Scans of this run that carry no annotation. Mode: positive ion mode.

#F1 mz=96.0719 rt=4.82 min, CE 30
96.072 999
96.045 46

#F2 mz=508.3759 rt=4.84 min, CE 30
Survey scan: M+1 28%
59.061 999

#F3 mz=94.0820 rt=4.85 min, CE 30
67.054 999
53.039 832
79.042 692

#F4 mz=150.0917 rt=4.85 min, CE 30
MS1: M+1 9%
150.092 999

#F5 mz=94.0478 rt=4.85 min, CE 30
53.039 999
67.054 861
79.042 721

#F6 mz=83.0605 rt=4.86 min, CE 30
83.061 999
56.050 21

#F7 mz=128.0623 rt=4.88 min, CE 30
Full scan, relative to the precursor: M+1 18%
128.062 999
78.004 16
54.047 14

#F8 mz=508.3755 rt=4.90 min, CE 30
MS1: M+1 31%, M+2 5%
59.061 999

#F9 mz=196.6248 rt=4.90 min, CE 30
95.086 999
84.045 997
81.070 874

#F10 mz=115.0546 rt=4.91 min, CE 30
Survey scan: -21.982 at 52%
115.054 999
56.800 30
50.887 26
95.043 26
56.524 26

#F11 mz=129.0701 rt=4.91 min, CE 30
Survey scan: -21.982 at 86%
129.070 999
80.175 42
61.775 41
121.940 37
54.855 36

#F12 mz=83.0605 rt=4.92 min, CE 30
83.061 999
56.050 19

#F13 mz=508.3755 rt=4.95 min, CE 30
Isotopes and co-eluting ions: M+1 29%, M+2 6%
59.061 999

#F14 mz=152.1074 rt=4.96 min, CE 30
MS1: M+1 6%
152.107 999
121.089 52

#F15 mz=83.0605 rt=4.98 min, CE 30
83.061 999
56.050 18

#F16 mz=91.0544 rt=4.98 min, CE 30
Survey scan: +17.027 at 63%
91.054 999
65.039 127

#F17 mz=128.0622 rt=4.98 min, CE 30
128.062 999
86.096 23
59.907 22

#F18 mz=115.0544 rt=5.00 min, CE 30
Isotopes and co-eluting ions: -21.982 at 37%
115.055 999
72.081 78
60.012 37
83.896 34
60.935 30

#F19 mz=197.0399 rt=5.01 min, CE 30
155.086 999
169.102 747

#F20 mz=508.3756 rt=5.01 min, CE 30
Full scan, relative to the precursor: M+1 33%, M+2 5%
59.061 999

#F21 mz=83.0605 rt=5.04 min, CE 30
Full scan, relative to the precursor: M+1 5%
83.061 999
56.050 22

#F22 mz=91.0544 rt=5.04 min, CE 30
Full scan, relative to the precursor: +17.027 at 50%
91.054 999
65.039 94

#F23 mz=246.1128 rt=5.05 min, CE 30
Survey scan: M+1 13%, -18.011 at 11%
246.113 999
187.100 33
198.250 15
228.104 10
186.092 7
180.067 6

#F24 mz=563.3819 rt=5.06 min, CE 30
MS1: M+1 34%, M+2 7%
114.066 999
86.071 11

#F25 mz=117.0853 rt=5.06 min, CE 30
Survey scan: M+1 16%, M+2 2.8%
117.085 999
89.090 97
107.101 25
75.063 13

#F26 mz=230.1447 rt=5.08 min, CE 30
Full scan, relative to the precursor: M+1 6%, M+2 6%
117.085 999
114.066 971
215.095 32

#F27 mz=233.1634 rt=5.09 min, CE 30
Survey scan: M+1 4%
117.085 999

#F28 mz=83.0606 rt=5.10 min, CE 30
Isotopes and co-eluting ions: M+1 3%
83.061 999
56.050 23

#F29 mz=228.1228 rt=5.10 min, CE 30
114.067 999
115.070 723
200.108 34
95.086 17
141.001 14
109.101 14
86.071 13
175.149 13
83.086 12

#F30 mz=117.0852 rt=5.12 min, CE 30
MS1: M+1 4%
117.085 999
89.090 113
107.101 11
75.063 6

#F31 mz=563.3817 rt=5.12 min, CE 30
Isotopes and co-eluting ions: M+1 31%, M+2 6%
114.066 999

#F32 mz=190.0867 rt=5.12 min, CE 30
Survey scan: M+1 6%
190.087 999
190.123 18

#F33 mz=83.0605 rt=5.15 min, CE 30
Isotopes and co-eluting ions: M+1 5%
83.061 999
56.050 23

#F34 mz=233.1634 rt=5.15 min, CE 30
117.085 999
160.023 120
142.997 49
216.086 47
79.992 23
82.088 23
111.910 22
56.012 21
135.884 20

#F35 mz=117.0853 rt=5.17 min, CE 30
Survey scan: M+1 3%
117.085 999
89.090 117
107.101 7
75.063 7

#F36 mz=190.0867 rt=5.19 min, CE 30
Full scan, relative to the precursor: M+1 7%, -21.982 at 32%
190.087 999
98.060 6

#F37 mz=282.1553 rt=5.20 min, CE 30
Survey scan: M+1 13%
264.129 999
267.101 902
108.081 866
133.050 748

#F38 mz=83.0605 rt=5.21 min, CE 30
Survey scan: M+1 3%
83.061 999
56.050 24

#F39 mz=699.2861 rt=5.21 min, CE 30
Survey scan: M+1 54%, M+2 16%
699.286 999
562.259 327
563.267 248
503.245 159
137.027 76
81.001 26
174.812 10
626.253 8
504.255 7
517.261 6

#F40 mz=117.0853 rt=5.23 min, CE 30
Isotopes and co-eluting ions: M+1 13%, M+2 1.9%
117.085 999
89.090 90
107.101 22
75.063 10

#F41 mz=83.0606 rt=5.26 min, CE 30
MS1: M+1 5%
83.061 999
56.050 21

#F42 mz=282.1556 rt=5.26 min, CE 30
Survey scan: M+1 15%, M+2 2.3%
108.081 999
264.088 589
267.102 587
201.186 318
246.076 318
222.078 298
135.837 259

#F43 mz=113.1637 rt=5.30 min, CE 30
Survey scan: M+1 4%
96.081 999
70.065 785
70.048 193
77.907 190

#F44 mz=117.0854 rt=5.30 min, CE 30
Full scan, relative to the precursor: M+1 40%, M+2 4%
117.085 999
89.090 78
75.063 17
107.101 15
77.994 13

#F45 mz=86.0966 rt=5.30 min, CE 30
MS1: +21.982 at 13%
86.097 999
69.070 79

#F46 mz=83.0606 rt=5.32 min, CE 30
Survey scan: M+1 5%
83.061 999
56.050 23

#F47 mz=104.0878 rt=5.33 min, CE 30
60.081 999
58.065 76
59.073 21

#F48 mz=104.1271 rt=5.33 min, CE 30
60.081 999
58.066 81
59.073 26

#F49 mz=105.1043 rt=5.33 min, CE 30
61.084 999
60.081 755
59.069 84
58.065 57

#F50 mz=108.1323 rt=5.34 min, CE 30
108.132 999
60.081 118
61.087 69
58.066 16
59.073 9

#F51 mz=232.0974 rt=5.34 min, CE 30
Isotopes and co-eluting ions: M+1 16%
232.097 999
58.022 9
215.093 7
58.026 7
188.072 6
159.030 5

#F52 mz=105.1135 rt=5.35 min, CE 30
105.111 999
61.084 150
60.081 113
59.069 12
58.065 9

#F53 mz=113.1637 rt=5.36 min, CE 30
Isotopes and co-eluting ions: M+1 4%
113.164 999
69.137 250
66.116 13

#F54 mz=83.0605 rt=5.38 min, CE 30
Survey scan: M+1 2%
83.061 999
56.050 22

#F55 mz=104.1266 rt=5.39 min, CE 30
60.081 999
58.065 85
104.128 29
59.073 28

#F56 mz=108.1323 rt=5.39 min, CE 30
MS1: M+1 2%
108.132 999
60.081 111
61.087 71
58.066 13
59.073 8

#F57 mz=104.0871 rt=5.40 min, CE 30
60.081 999
58.066 73
59.073 32

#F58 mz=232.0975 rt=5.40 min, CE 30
232.098 999
159.031 32
215.094 31
196.844 23
158.028 20
142.004 18
141.001 16
58.022 11
214.088 7
173.081 7

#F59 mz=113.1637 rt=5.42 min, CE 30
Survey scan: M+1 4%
113.164 999
69.137 257
66.116 10
96.081 3
70.065 3

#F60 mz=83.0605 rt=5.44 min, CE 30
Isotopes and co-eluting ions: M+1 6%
83.061 999
56.050 19

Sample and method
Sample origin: Homo sapiens
Acquired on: Thermo Q Exactive Plus Orbitrap
Study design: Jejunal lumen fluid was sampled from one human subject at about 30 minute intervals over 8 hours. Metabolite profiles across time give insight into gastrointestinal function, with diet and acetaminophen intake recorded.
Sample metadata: time: time point 13; method: HILIC, positive mode; material: jejunum lumen supernatant; factor: Time point 13
Study: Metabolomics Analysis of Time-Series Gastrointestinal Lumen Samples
